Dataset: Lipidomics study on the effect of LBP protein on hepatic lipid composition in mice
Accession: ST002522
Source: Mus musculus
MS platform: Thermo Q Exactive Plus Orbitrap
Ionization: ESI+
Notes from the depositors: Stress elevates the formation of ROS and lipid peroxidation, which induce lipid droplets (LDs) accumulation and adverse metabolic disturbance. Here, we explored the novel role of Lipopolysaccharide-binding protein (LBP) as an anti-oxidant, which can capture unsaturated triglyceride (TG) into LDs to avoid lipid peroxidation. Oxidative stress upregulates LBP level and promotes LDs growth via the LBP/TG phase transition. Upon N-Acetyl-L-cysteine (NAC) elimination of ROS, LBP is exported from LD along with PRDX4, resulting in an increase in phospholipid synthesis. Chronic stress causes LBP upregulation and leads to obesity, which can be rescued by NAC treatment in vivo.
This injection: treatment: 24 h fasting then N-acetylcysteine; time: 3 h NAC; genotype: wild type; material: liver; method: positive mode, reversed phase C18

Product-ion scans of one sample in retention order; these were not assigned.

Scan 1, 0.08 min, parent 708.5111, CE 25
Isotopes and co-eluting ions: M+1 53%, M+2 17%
peaks = [(103.0004, 9), (121.9294, 9), (228.9245, 14), (495.2632, 74), (551.3277, 97), (575.4963, 18), (607.3907, 100), (663.4500, 64), (688.0580, 9)]

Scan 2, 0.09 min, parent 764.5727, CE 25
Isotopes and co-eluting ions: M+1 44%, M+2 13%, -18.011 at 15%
peaks = [(95.0860, 4), (102.1279, 100), (109.1014, 4), (128.1392, 4), (301.2266, 11), (467.3717, 8), (491.3695, 11), (575.4971, 10), (623.4984, 16)]

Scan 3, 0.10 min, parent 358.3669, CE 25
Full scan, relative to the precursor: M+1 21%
peaks = [(80.5497, 2), (96.2801, 2), (124.5846, 2), (227.3751, 3), (265.0245, 2), (358.3667, 100)]

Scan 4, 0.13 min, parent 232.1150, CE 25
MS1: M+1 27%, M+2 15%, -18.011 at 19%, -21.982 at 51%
peaks = [(169.1450, 2), (173.0798, 2), (215.0899, 3), (228.1899, 3), (232.1147, 100)]

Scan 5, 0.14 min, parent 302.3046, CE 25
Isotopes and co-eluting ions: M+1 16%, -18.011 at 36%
peaks = [(94.8922, 3), (131.8806, 4), (197.8500, 3), (302.3036, 100)]

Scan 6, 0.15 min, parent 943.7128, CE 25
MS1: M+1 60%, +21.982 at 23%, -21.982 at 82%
peaks = [(89.9090, 18), (110.9408, 16), (180.1630, 22), (943.7173, 100)]

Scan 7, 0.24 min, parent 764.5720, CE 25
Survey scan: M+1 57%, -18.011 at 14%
peaks = [(102.1279, 100), (146.9348, 4), (294.3354, 4), (301.1998, 6), (301.2390, 10), (392.6719, 3), (467.3709, 6), (491.3717, 10), (514.2756, 4), (575.4996, 7), (623.5009, 13)]

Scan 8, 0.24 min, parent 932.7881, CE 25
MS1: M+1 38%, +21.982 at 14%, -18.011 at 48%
peaks = [(102.1281, 76), (105.0756, 53), (293.2132, 53), (301.2237, 100)]

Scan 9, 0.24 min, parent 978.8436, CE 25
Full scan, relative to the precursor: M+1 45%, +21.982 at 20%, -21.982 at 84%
peaks = [(110.9445, 68), (144.9073, 85), (301.2338, 100), (919.0536, 84)]

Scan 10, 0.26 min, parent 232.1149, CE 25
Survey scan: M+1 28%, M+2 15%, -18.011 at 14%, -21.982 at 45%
peaks = [(91.0827, 3), (173.0795, 4), (202.8201, 3), (232.1149, 100)]

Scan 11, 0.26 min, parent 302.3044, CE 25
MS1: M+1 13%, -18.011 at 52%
peaks = [(77.0729, 3), (302.3040, 100)]

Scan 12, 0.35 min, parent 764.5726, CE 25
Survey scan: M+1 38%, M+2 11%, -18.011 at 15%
peaks = [(102.1279, 100), (110.9323, 4), (301.2407, 8), (334.2578, 4), (467.3700, 6), (491.3695, 12), (575.4971, 6), (623.5014, 14)]

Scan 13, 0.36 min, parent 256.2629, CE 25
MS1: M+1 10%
peaks = [(232.9272, 7), (250.9373, 9), (256.2629, 100)]

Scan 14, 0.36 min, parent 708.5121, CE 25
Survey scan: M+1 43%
peaks = [(91.9831, 8), (195.1351, 9), (198.1923, 9), (269.8129, 10), (301.2211, 30), (395.9893, 9), (495.2661, 70), (551.3273, 100), (607.3918, 76), (663.4550, 56)]

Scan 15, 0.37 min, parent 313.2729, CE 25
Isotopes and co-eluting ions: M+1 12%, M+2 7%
peaks = [(81.0704, 13), (83.0860, 8), (85.1015, 16), (90.0258, 8), (95.0858, 23), (97.1018, 10), (98.9199, 7), (109.1013, 16), (123.1167, 6), (271.2261, 24), (313.2722, 100)]

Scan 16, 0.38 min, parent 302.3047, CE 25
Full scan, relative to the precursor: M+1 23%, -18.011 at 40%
peaks = [(106.0409, 3), (174.0388, 3), (230.0945, 3), (302.3041, 100)]

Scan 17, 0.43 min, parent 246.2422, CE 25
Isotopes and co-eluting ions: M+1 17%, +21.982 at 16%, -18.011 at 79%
peaks = [(144.9035, 4), (246.2423, 100)]

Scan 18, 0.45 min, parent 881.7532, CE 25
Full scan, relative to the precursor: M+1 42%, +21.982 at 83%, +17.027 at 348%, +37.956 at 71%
peaks = [(97.9701, 3), (110.9411, 3), (134.9654, 2), (159.9229, 2), (195.8445, 3), (261.2589, 3), (278.1471, 2), (301.2217, 9), (431.2026, 3), (503.8566, 3), (577.5192, 6), (599.4989, 5), (625.5239, 5), (674.5865, 3), (821.5754, 3), (881.7526, 100)]

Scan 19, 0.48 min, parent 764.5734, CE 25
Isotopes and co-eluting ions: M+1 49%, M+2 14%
peaks = [(102.1279, 100), (103.8520, 4), (104.8458, 4), (226.9043, 14), (301.2229, 8), (420.3157, 4), (461.8383, 4), (491.3721, 11), (493.3827, 5), (575.5042, 8), (623.4943, 11)]

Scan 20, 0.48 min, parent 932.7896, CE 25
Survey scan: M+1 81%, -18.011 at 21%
peaks = [(203.7492, 100), (234.3287, 89), (391.6190, 85), (531.3729, 87)]

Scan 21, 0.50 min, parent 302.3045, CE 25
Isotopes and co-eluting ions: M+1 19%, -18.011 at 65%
peaks = [(77.9923, 3), (110.9485, 5), (113.8565, 3), (302.3038, 100)]

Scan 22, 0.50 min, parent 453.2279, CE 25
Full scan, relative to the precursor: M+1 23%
peaks = [(102.1279, 100), (159.9294, 8)]

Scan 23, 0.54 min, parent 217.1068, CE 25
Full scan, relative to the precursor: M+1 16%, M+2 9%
peaks = [(80.9480, 7), (83.0494, 3), (83.0858, 3), (89.0601, 6), (97.9980, 3), (101.0600, 3), (111.0442, 30), (127.8404, 3), (129.0545, 11), (155.0698, 60), (173.0804, 60), (199.0953, 6), (200.1012, 3), (217.1052, 100)]

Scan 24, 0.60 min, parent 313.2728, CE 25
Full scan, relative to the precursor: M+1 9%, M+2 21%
peaks = [(81.0703, 11), (83.0862, 12), (85.1015, 15), (95.0856, 21), (109.1011, 10), (257.2480, 8), (271.2253, 12), (301.2267, 13), (313.2722, 100)]

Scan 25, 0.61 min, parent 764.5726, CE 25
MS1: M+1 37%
peaks = [(102.1279, 100), (168.0690, 4), (227.7506, 4), (301.2221, 7), (467.3731, 9), (491.3737, 10), (575.5044, 11), (623.4988, 10)]

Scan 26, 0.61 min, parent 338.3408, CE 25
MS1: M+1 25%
peaks = [(80.1056, 21), (81.0699, 28), (83.0863, 28), (90.0826, 21), (94.0408, 22), (97.1017, 40), (128.1075, 24), (139.9713, 25), (213.1988, 31), (301.2285, 58), (321.3158, 58), (338.3401, 100)]

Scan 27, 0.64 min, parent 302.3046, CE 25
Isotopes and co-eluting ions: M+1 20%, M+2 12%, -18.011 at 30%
peaks = [(195.1640, 3), (202.7742, 3), (226.8522, 11), (234.7412, 3), (302.3040, 100)]

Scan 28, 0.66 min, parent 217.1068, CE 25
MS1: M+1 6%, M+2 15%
peaks = [(80.9480, 6), (89.0599, 7), (101.0598, 4), (111.0442, 23), (115.0168, 2), (129.0546, 11), (133.1003, 2), (143.0701, 3), (155.0698, 52), (173.0806, 53), (199.0962, 9), (217.1053, 100)]

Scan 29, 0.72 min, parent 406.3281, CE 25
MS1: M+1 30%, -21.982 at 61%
peaks = [(76.0386, 21), (301.2221, 25), (360.3242, 94), (406.3259, 100)]

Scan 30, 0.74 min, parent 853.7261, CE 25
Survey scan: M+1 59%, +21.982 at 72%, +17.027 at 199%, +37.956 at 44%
peaks = [(84.0394, 5), (171.8374, 4), (184.0743, 7), (226.1812, 4), (301.2350, 6), (303.0709, 5), (321.1945, 4), (575.5041, 5), (579.5186, 5), (597.4875, 7), (853.7245, 100)]
